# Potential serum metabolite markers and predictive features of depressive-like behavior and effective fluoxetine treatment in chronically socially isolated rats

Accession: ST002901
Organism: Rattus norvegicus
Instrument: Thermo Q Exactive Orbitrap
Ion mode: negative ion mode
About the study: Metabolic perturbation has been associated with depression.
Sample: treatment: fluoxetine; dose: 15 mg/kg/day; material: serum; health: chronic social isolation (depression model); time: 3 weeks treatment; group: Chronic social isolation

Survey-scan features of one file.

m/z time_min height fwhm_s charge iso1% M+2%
233.103 2.65 1.7e5 17 - - -
218.013 2.65 1.5e5 20 - - -
315.083 2.65 1.5e5 10 - - -
210.024 2.65 1.4e5 13 - - -
195.811 2.65 1.1e5 39 - - -
89.046 2.65 1.0e5 17 - - -
111.021 2.65 9.6e4 13 - - -
345.101 2.65 5.1e4 13 - - -
395.008 2.65 3.3e4 13 - - -
538.321 2.65 2.9e4 13 - - -
642.386 2.70 3.3e5 16 1 45 -
142.052 2.70 3.1e5 20 - - -
204.982 2.70 2.8e5 13 - - -
605.406 2.70 1.5e5 17 1 37 -
155.875 2.70 1.5e5 20 - - -
204.088 2.70 9.0e4 20 - - -
243.968 2.70 7.5e4 46 - - -
240.979 2.70 7.0e4 13 - - -
138.032 2.70 4.7e4 30 - - -
203.998 2.70 4.6e4 17 - - -
138.021 2.70 3.9e4 45 - - -
172.041 2.70 3.5e4 36 - - -
309.101 2.70 3.0e4 23 - - -
389.218 2.70 2.8e4 16 - - -
147.067 2.70 2.8e4 23 - - -
134.001 2.70 2.7e4 16 - - -
126.021 2.70 1.6e4 39 - - -
615.367 2.76 4.3e5 13 1 34 27
189.058 2.76 3.6e5 13 - - -
91.004 2.76 3.6e5 101 - - -
102.057 2.76 2.7e5 13 - - -
177.041 2.76 2.7e5 13 - - -
577.374 2.76 2.6e5 13 1 38 -
133.015 2.76 1.7e5 20 - - -
105.020 2.76 1.6e5 13 - - -
242.013 2.76 1.5e5 13 - - -
72.993 2.76 1.4e5 30 - - -
188.062 2.76 1.3e5 10 - - -
145.052 2.76 1.2e5 16 - - -
203.057 2.76 1.1e5 23 - - -
205.036 2.76 7.0e4 13 - - -
130.931 2.76 5.8e4 20 - - -
157.873 2.76 5.1e4 20 - - -
321.010 2.76 4.4e4 13 - - -
306.995 2.76 4.4e4 13 - - -
159.067 2.76 4.3e4 49 - - -
148.992 2.76 4.2e4 20 - - -
80.966 2.76 3.8e4 29 - - -
160.008 2.76 3.5e4 13 - - -
285.080 2.76 3.5e4 26 - - -
159.031 2.76 3.4e4 16 - - -
63.993 2.76 3.4e4 20 - - -
334.133 2.76 3.0e4 36 - - -
191.093 2.76 2.7e4 16 - - -
137.037 2.81 4.6e5 10 - - -
252.088 2.81 3.5e5 13 - - -
202.073 2.81 2.2e5 16 - - -
587.335 2.81 1.3e5 13 - - -
168.067 2.81 1.1e5 13 - - -
174.078 2.81 1.1e5 16 - - -
161.023 2.81 1.1e5 16 - - -
614.355 2.81 9.0e4 13 - - -
124.078 2.81 7.6e4 13 - - -
398.101 2.81 6.0e4 19 - - -
209.049 2.81 2.4e4 26 - - -
69.009 2.81 2.1e4 23 - - -
217.072 2.81 1.9e4 33 - - -
494.258 2.87 2.1e5 16 1 28 -
89.034 2.87 1.2e5 39 - - -
200.021 2.87 1.2e5 10 - - -
253.093 2.87 1.2e5 16 - - -
132.869 2.87 1.1e5 36 - - -
234.062 2.87 7.8e4 16 - - -
549.343 2.87 6.0e4 13 - - -
169.019 2.87 5.1e4 13 - - -
305.105 2.87 2.8e4 13 - - -
237.062 2.87 1.4e4 26 - - -
119.051 2.92 4.3e5 16 - - -
84.952 2.92 4.2e5 13 - - -
347.117 2.92 3.4e5 16 1 18 -
680.402 2.92 2.0e5 13 1 47 -
134.039 2.92 2.0e5 19 - - -
133.031 2.92 1.5e5 16 - - -
208.065 2.92 1.5e5 19 - - -
708.433 2.92 1.2e5 13 - - -
164.013 2.92 1.1e5 22 - - -
178.028 2.92 9.5e4 13 - - -
247.028 2.92 8.6e4 16 - - -
352.123 2.92 5.9e4 16 - - -
514.011 2.97 5.3e5 13 - - -
268.997 2.97 5.2e5 13 - - -
181.001 2.97 3.8e5 10 - - -
258.008 2.97 2.2e5 16 - - -
456.060 2.97 2.0e5 13 - - -
233.013 2.97 1.9e5 13 - - -
279.060 2.97 1.8e5 13 - - -
187.026 2.97 1.6e5 16 - - -
484.001 2.97 1.5e5 10 - - -
227.961 2.97 1.3e5 16 - - -
464.301 2.97 1.2e5 16 - - -
271.049 2.97 1.2e5 13 - - -
294.138 2.97 7.7e4 13 - - -
108.047 2.97 7.4e4 23 - - -
188.057 2.97 7.4e4 13 - - -
218.067 2.97 6.9e4 16 - - -
153.020 2.97 6.8e4 29 - - -
292.122 2.97 5.9e4 23 - - -
231.088 2.97 5.7e4 19 - - -
305.124 2.97 5.6e4 16 - - -
263.091 2.97 5.5e4 13 - - -
362.164 2.97 4.9e4 16 - - -
173.094 2.97 4.2e4 13 - - -
166.010 2.97 3.6e4 19 - - -
232.976 2.97 3.5e4 16 - - -
265.075 2.97 3.2e4 13 - - -
223.065 2.97 3.1e4 19 - - -
164.892 2.97 3.1e4 22 - - -
332.117 2.97 2.9e4 22 - - -
174.042 2.97 2.2e4 16 - - -
231.062 2.97 1.7e4 16 - - -
164.052 3.03 2.2e5 13 - - -
363.166 3.03 1.9e5 13 - - -
190.073 3.03 1.7e5 13 - - -
254.049 3.03 1.3e5 13 - - -
162.057 3.03 1.3e5 13 - - -
136.992 3.03 8.5e4 26 - - -
191.039 3.03 7.4e4 13 - - -
144.047 3.03 7.1e4 13 - - -
237.044 3.03 6.8e4 13 - - -
246.098 3.03 5.6e4 10 - - -
194.013 3.03 5.5e4 13 - - -
143.036 3.03 4.7e4 19 - - -
278.099 3.03 4.6e4 16 - - -
556.298 3.03 3.7e4 16 - - -
125.026 3.03 3.4e4 16 - - -
133.047 3.03 3.3e4 16 - - -
136.864 3.03 3.1e4 42 - - -
99.927 3.03 2.8e4 39 - - -
162.041 3.03 2.8e4 16 - - -
232.083 3.03 2.7e4 13 - - -
213.014 3.03 2.6e4 19 - - -
191.032 3.03 2.4e4 19 - - -
234.044 3.03 2.2e4 13 - - -
147.031 3.08 3.8e5 10 - - -
240.034 3.08 1.9e5 13 - - -
199.073 3.08 7.0e4 13 - - -
96.961 3.08 2.2e4 16 - - -
242.013 3.13 3.6e5 16 1 12 -
100.935 3.13 2.3e5 52 - - -
230.013 3.13 1.2e5 16 - - -
248.078 3.13 9.8e4 19 - - -
431.210 3.13 9.0e4 22 1 21 -
110.959 3.13 8.9e4 13 - - -
486.016 3.13 8.5e4 13 - - -
197.013 3.13 7.8e4 16 - - -
201.089 3.13 7.7e4 16 - - -
173.010 3.13 7.1e4 19 - - -
162.895 3.13 5.6e4 55 - - -
428.065 3.13 5.1e4 16 - - -
335.171 3.13 3.9e4 16 - - -
416.093 3.13 3.1e4 22 - - -
101.935 3.13 3.0e4 39 - - -
270.059 3.13 2.9e4 29 - - -
228.034 3.19 1.9e5 16 - - -
144.924 3.19 1.2e5 26 - - -
414.096 3.19 7.9e4 16 - - -
266.994 3.19 7.9e4 16 - - -
155.013 3.19 6.3e4 19 - - -
242.049 3.19 2.4e4 13 - - -
61.254 3.19 1.9e4 19 - - -
282.936 3.19 1.7e4 22 - - -
133.993 3.24 1.6e5 16 - - -
491.032 3.24 1.5e5 13 - - -
239.077 3.24 1.5e5 19 - - -
89.015 3.24 1.0e5 13 - - -
513.013 3.24 9.1e4 13 - - -
112.973 3.24 8.0e4 16 - - -
287.023 3.24 4.5e4 22 - - -
160.843 3.24 3.5e4 58 - - -
104.008 3.24 2.5e4 16 - - -
744.310 3.24 1.7e4 13 - - -
281.089 3.29 6.8e4 19 - - -
224.804 3.29 6.7e4 16 - - -
543.118 3.29 5.8e4 13 - - -
162.840 3.29 2.7e4 19 - - -
426.141 3.29 2.6e4 13 - - -
595.203 3.35 1.4e5 13 - - -
360.094 3.35 1.0e5 13 - - -
116.908 3.45 3.9e5 26 - - -
118.905 3.45 3.8e5 29 - - -
257.078 3.45 3.7e5 13 - - -
72.993 3.45 2.7e5 10 - - -
89.003 3.45 2.3e5 71 - - -
271.064 3.45 1.9e5 19 - - -
89.035 3.45 1.6e5 22 - - -
200.057 3.45 1.4e5 19 - - -
121.067 3.45 1.4e5 22 - - -
364.180 3.45 1.4e5 16 - - -
165.056 3.45 1.0e5 22 - - -
135.030 3.45 7.7e4 29 - - -
